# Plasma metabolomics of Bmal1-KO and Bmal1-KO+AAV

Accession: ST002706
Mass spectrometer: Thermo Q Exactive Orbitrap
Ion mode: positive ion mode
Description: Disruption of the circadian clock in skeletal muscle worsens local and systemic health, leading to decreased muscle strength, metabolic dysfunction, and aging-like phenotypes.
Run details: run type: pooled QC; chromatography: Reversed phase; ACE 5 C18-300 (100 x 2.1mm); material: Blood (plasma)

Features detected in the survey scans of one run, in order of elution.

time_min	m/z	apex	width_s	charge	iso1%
14.86	363.309	4.8e4	4	-	-
14.86	336.326	6.6e4	5	-	-
14.86	405.741	4.4e4	2	-	-
14.86	381.339	3.4e4	2	-	-
14.86	77.999	1.1e5	19	-	-
14.87	90.526	2.2e5	2	-	-
14.87	90.507	2.0e5	9	-	-
14.87	221.189	4.0e4	4	-	-
14.88	443.333	2.0e5	5	1	27
14.88	228.205	5.3e4	3	-	-
14.88	524.369	3.3e5	5	1	32
14.88	421.351	2.0e5	5	1	29
14.88	818.606	4.3e4	2	-	-
14.88	209.189	1.0e5	5	1	11
14.88	161.132	4.4e4	37	-	-
14.88	437.229	3.4e4	5	-	-
14.89	239.148	1.3e5	5	-	-
14.89	195.174	7.6e4	3	-	-
14.89	421.260	3.7e4	11	-	-
14.89	84.081	2.7e5	17	-	-
14.89	171.174	6.5e4	8	-	-
14.89	405.748	6.1e4	30	-	-
14.89	147.116	3.7e4	5	-	-
14.89	143.070	3.4e4	11	-	-
14.90	90.526	2.2e5	4	-	-
14.90	121.023	5.5e4	5	-	-
14.90	310.309	4.0e4	14	-	-
14.90	857.579	3.6e4	4	-	-
14.90	125.132	3.6e4	4	-	-
14.91	758.018	4.0e4	1	-	-
14.92	91.505	7.7e4	5	-	-
14.92	781.051	4.1e4	2	-	-
14.92	167.055	5.1e4	2	-	-
14.92	372.100	5.0e4	4	-	-
14.92	149.044	4.2e4	2	-	-
14.93	463.129	2.3e5	3	1	43
14.93	445.118	1.9e5	3	1	39
14.93	77.999	1.2e5	4	-	-
14.93	297.081	7.7e4	2	-	-
14.93	190.071	6.7e4	3	-	-
14.93	480.156	1.3e5	3	1	45
14.93	223.062	9.7e4	3	-	-
14.93	85.101	3.8e4	11	-	-
14.93	311.256	3.5e4	7	-	-
14.93	336.309	1.3e5	3	-	-
14.93	778.531	9.0e4	62	-	-
14.94	319.283	1.0e5	3	1	12
14.94	71.086	4.0e4	2	-	-
14.94	94.045	3.5e5	3	-	-
14.94	81.521	8.9e4	12	-	-
14.95	90.507	1.9e5	6	-	-
14.95	91.505	7.1e4	1	-	-
14.95	281.258	5.7e4	5	-	-
14.96	195.122	3.6e5	6	-	-
14.96	399.306	1.6e5	5	1	32
14.96	71.086	4.3e4	1	-	-
14.97	528.434	3.4e4	2	-	-
14.97	484.409	6.0e4	3	-	-
14.97	378.284	3.5e4	3	-	-
14.98	779.534	4.7e4	25	-	-
14.99	89.060	5.5e4	1	-	-
14.99	225.220	4.7e4	12	-	-
14.99	444.336	4.1e4	3	-	-
14.99	422.354	3.9e4	4	-	-
15.00	304.299	7.9e4	12	-	-
15.01	91.505	8.3e4	4	-	-
15.02	100.011	4.1e4	4	-	-
15.02	86.095	4.4e4	58	-	-
15.03	90.507	2.2e5	4	-	-
15.03	297.240	4.4e4	5	-	-
15.04	77.999	1.0e5	7	-	-
15.04	90.526	1.7e5	26	-	-
15.04	275.257	1.7e5	3	1	18
15.04	152.099	5.8e4	5	-	-
15.05	421.351	1.4e5	4	1	29
15.05	340.357	6.9e4	24	-	-
15.05	90.507	2.2e5	3	-	-
15.05	355.281	1.6e5	5	1	27
15.05	334.302	8.5e4	5	-	-
15.05	292.283	6.7e4	3	-	-
15.05	786.028	4.9e4	5	-	-
15.06	141.958	2.3e5	74	-	-
15.06	113.964	1.9e5	86	-	-
15.07	333.299	3.8e5	5	-	-
15.08	133.086	5.2e4	5	-	-
15.08	138.995	3.4e4	12	-	-
15.08	818.600	5.0e4	29	-	-
15.08	299.257	3.4e4	3	-	-
15.09	94.045	2.8e5	1	-	-
15.09	90.009	6.6e4	2	-	-
15.09	229.179	4.4e4	9	-	-
15.09	215.127	4.1e4	2	-	-
15.09	83.081	3.3e4	1	-	-
15.09	71.086	3.7e4	3	-	-
15.10	253.215	6.4e4	6	-	-
15.11	90.507	2.0e5	4	-	-
15.11	91.505	8.3e4	4	-	-
15.11	221.189	4.1e4	4	-	-
15.11	628.496	5.0e4	6	-	-
15.12	422.354	3.4e4	3	-	-
15.12	407.748	2.0e5	117	-	-
15.12	241.215	1.8e5	7	1	18
15.12	444.336	3.8e4	3	-	-
15.13	71.086	3.6e4	2	-	-
15.15	89.008	5.9e4	16	-	-
15.15	224.011	5.3e4	44	-	-
15.15	309.203	4.4e4	3	-	-
15.15	304.247	1.5e5	2	1	26
15.15	287.221	1.3e5	2	1	14
15.15	403.231	1.1e5	3	1	32
15.15	91.505	8.2e4	1	-	-
15.16	84.081	2.7e5	8	-	-
15.16	180.989	6.2e4	61	-	-
15.16	71.072	3.6e4	6	-	-
15.16	132.035	5.8e4	1	-	-
15.16	114.016	5.1e4	6	-	-
15.16	223.205	3.6e4	9	-	-
15.16	356.284	3.4e4	3	-	-
15.16	89.060	1.1e5	13	-	-
15.16	81.521	6.4e4	9	-	-
15.17	107.070	2.7e5	6	-	-
15.17	130.065	4.2e4	3	-	-
15.18	94.045	3.0e5	40	-	-
15.18	311.255	7.2e4	5	-	-
15.18	306.299	1.2e5	5	-	-
15.18	405.744	4.5e4	2	-	-
15.19	289.273	1.7e5	5	-	-
15.19	584.471	9.2e4	7	1	34
15.19	71.086	3.9e4	7	-	-
15.20	91.505	8.4e4	2	-	-
15.20	90.507	2.3e5	3	-	-
15.20	303.231	4.0e4	5	-	-
15.20	420.256	9.1e4	38	-	-
15.21	396.357	4.4e4	3	-	-
15.22	749.530	8.0e4	24	-	-
15.22	349.200	4.6e4	3	-	-
15.22	77.999	1.1e5	14	-	-
15.22	91.505	8.5e4	1	-	-
15.22	741.524	8.3e4	21	-	-
15.22	185.189	4.1e4	5	-	-
15.23	84.081	2.7e5	7	-	-
15.23	793.590	4.2e4	4	-	-
15.23	127.086	3.7e4	4	-	-
15.23	146.980	1.9e5	120	-	-
15.24	159.969	7.6e4	56	-	-
15.24	740.519	1.8e5	29	-	-
15.25	154.990	3.7e5	76	-	-
15.25	540.446	1.8e5	7	1	34
15.25	748.525	1.5e5	25	-	-
15.25	117.028	6.8e4	33	-	-
15.25	170.096	3.3e4	21	-	-
15.27	91.505	8.7e4	2	-	-
15.27	405.749	5.8e4	10	-	-
15.27	794.601	4.9e4	5	-	-
15.27	390.772	3.9e4	2	-	-
15.28	344.288	3.6e4	6	-	-
15.28	88.509	7.6e4	31	-	-
15.28	399.763	3.5e4	5	-	-
15.28	280.262	4.3e4	3	-	-
15.29	334.302	8.1e4	3	-	-
15.29	183.988	5.2e4	36	-	-
15.31	398.339	3.4e4	6	-	-
15.32	91.505	9.9e4	2	-	-
15.32	81.521	6.4e4	9	-	-
15.32	77.999	9.5e4	12	-	-
15.33	91.505	9.2e4	1	-	-
15.33	497.422	1.1e5	7	1	22
15.33	195.122	8.6e4	1	-	-
15.33	99.014	1.7e5	65	-	-
15.34	479.392	3.5e4	2	-	-
15.34	496.419	3.6e5	6	-	-
15.35	821.584	4.9e4	14	-	-
15.37	352.290	6.3e4	10	-	-
15.37	102.536	3.9e4	2	-	-
15.37	794.603	4.5e4	9	-	-
15.38	84.081	2.4e5	2	-	-
15.38	97.515	2.1e5	70	-	-
15.38	91.505	8.9e4	4	-	-
15.38	408.745	6.6e4	46	-	-
15.39	130.533	1.0e5	13	-	-
15.39	437.230	4.0e4	8	-	-
15.39	356.351	3.7e4	2	-	-
15.39	628.496	4.3e4	3	-	-
15.40	90.507	2.3e5	13	-	-
15.41	454.399	3.6e4	4	-	-
15.42	457.349	7.5e4	4	-	-
15.42	435.366	6.0e4	7	-	-
15.42	289.273	1.4e5	4	1	18
15.42	211.205	4.9e4	7	-	-
15.43	84.081	2.4e5	11	-	-
15.43	239.148	6.0e4	9	-	-
15.43	91.505	8.6e4	3	-	-
15.44	766.531	1.7e5	25	-	-
15.44	395.354	4.5e4	4	-	-
15.46	443.374	5.5e4	3	-	-
15.46	229.143	3.5e4	19	-	-
15.46	91.505	6.5e4	1	-	-
15.46	228.231	1.0e5	4	-	-
15.46	184.073	1.0e5	176	-	-
15.47	541.450	4.0e4	2	-	-
